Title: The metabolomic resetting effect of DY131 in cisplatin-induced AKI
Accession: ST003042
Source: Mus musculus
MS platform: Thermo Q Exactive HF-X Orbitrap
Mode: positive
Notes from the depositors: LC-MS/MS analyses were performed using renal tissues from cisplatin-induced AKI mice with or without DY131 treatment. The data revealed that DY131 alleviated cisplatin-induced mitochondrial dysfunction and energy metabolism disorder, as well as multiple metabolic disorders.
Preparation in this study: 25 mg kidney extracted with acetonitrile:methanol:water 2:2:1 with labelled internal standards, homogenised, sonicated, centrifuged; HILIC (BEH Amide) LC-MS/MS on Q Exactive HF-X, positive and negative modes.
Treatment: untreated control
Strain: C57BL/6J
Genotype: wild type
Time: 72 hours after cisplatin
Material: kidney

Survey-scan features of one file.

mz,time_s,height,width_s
83.1,361,3.5e5,13
198.1,363,1.5e6,4
110.0,364,3.9e6,4
103.1,364,5.8e5,6
90.0,365,6.7e5,4
174.1,365,5.5e5,13
90.1,367,1.4e7,4
247.1,367,1.1e6,4
161.1,367,4.0e5,3
265.1,368,5.7e6,5
122.1,368,3.5e6,5
144.0,368,1.3e6,5
132.1,369,1.1e8,4
114.1,369,8.0e5,5
154.1,370,3.5e7,4
136.0,370,1.2e7,4
170.0,370,7.4e5,5
322.0,370,5.6e5,6
282.0,370,4.9e5,3
175.0,370,3.6e5,5
176.0,371,2.1e7,4
258.0,371,3.0e6,4
298.0,371,1.8e6,4
216.0,371,9.5e5,5
217.1,371,7.3e5,3
256.0,371,4.6e5,5
105.0,371,6.7e7,6
269.0,371,6.4e7,4
187.0,371,5.6e7,4
129.0,371,3.2e7,5
146.0,371,1.5e7,5
351.0,371,1.3e7,4
433.0,371,1.0e7,4
293.0,371,8.6e6,4
227.0,371,8.2e6,4
515.0,371,6.2e6,4
375.0,371,3.8e6,4
597.0,371,2.8e6,4
539.0,371,2.8e6,4
457.0,371,2.7e6,4
621.0,371,2.1e6,4
703.0,371,1.5e6,4
679.0,371,1.4e6,4
644.9,371,9.4e5,4
726.9,371,7.7e5,4
415.0,371,7.5e5,4
497.0,371,5.9e5,4
867.0,371,5.0e5,4
579.0,371,4.2e5,4
184.1,372,2.6e7,4
266.1,372,2.7e6,4
250.9,372,2.3e6,5
333.0,372,1.4e6,4
480.9,372,1.2e6,4
316.9,372,1.2e6,4
398.9,372,1.1e6,4
562.9,372,9.5e5,4
211.0,372,4.8e5,5
125.0,372,4.1e5,3
750.9,372,4.0e5,4
234.9,373,7.9e5,7
274.9,373,7.2e5,5
169.0,373,5.5e5,8
102.1,374,6.4e5,6
162.1,375,1.3e8,5
140.0,375,1.1e6,4
103.0,375,3.6e5,4
118.1,376,2.0e7,4
245.1,378,4.9e5,7
132.1,379,6.5e6,7
144.1,379,9.1e5,5
146.1,380,6.2e6,4
407.2,381,1.3e6,4
175.1,381,4.0e5,7
129.1,382,4.0e6,5
117.1,384,1.9e7,4
99.1,384,2.5e6,4
244.1,384,4.4e5,4
76.0,384,3.8e5,5
90.1,385,2.0e6,3
174.1,385,5.2e5,24
91.1,385,4.5e5,23
123.1,386,5.7e6,9
255.1,386,3.4e6,8
241.1,388,1.3e6,5
263.1,388,7.2e5,4
148.0,389,2.3e6,7
229.2,389,8.5e5,5
136.1,390,3.3e6,28
393.2,390,1.4e6,4
166.1,390,5.9e5,7
111.1,390,5.7e5,27
406.1,390,4.9e5,4
217.1,391,1.9e6,4
104.1,393,9.5e6,4
86.1,393,2.1e6,4
87.0,393,2.1e6,4
359.2,393,4.3e5,4
110.1,394,5.6e5,4
216.1,394,4.8e5,5
267.1,395,6.6e5,3
191.0,395,5.8e5,7
316.2,395,5.0e5,4
147.1,396,3.0e7,7
130.0,396,1.6e7,7
84.0,396,3.1e6,7
169.1,396,2.4e6,7
283.1,396,1.8e6,5
171.1,396,1.6e6,7
244.1,396,1.5e6,4
261.1,396,1.4e6,4
299.1,396,8.8e5,5
185.0,396,6.9e5,7
220.1,396,5.8e5,4
101.1,396,5.6e5,7
236.1,396,3.7e5,5
146.1,398,2.8e7,4
199.0,398,4.1e5,4
106.0,399,1.1e6,7
228.1,399,4.1e5,13
176.1,399,8.4e5,5
275.2,399,4.6e5,4
133.1,400,1.7e6,7
128.1,401,6.0e5,15
304.2,402,3.0e6,4
170.1,402,1.9e6,5
190.1,403,9.7e5,4
371.1,403,7.5e5,4
212.1,403,4.8e5,3
160.1,404,1.1e8,5
538.2,405,6.4e5,6
515.2,406,2.4e7,4
553.2,406,5.1e5,5
166.0,406,4.0e5,5
258.1,407,3.1e8,5
259.1,407,2.7e7,5
104.1,407,1.1e7,5
184.1,407,3.8e6,5
772.3,407,1.5e6,4
125.0,407,1.1e6,5
257.0,407,9.4e5,4
99.0,407,4.0e5,5
226.1,408,5.6e6,7
304.1,408,3.5e6,4
537.2,408,3.2e6,5
284.1,408,4.2e5,8
283.0,408,3.8e5,5
280.1,409,8.0e6,7
296.1,409,1.8e6,8
326.1,409,1.1e6,8
336.1,409,8.6e5,4
290.2,409,6.0e5,5
362.1,409,4.3e5,5
221.0,409,4.1e5,7
189.1,410,2.4e6,4
195.1,410,8.4e5,3
314.2,410,1.1e6,5
385.1,410,5.1e5,7
243.1,410,4.3e5,5
147.1,411,2.2e6,7
244.1,411,1.2e6,4
248.1,412,3.2e6,4
235.1,412,4.8e5,7
176.1,413,2.3e6,6
255.1,413,1.4e6,5
159.1,413,1.3e6,6
216.1,414,1.7e7,4
238.0,414,1.0e6,6
198.1,414,7.3e5,5
431.1,414,5.4e5,4
332.2,414,5.2e5,4
574.1,415,1.1e6,4
128.1,415,9.1e5,75
288.1,416,6.3e5,4
290.2,417,3.5e6,4
148.1,419,1.4e8,4
130.0,419,2.6e7,4
84.0,419,1.5e7,4
102.1,419,7.3e6,4
171.1,419,2.8e6,4
154.1,419,1.2e6,4
333.1,419,3.5e5,4
786.2,420,1.5e6,4
276.1,422,1.4e7,4
262.1,422,2.8e6,4
175.1,422,1.5e6,5
241.1,422,1.5e6,4
174.1,423,7.4e5,5
170.1,424,3.9e6,38
334.2,424,3.8e5,4
134.0,426,4.5e6,6
247.1,426,3.4e6,5
176.1,426,1.1e6,4
269.1,426,4.0e5,5
88.0,426,3.9e5,6
124.1,427,6.4e5,37
242.1,429,1.1e7,4
361.2,429,1.3e6,4
384.1,429,1.2e6,4
252.1,429,6.1e5,4
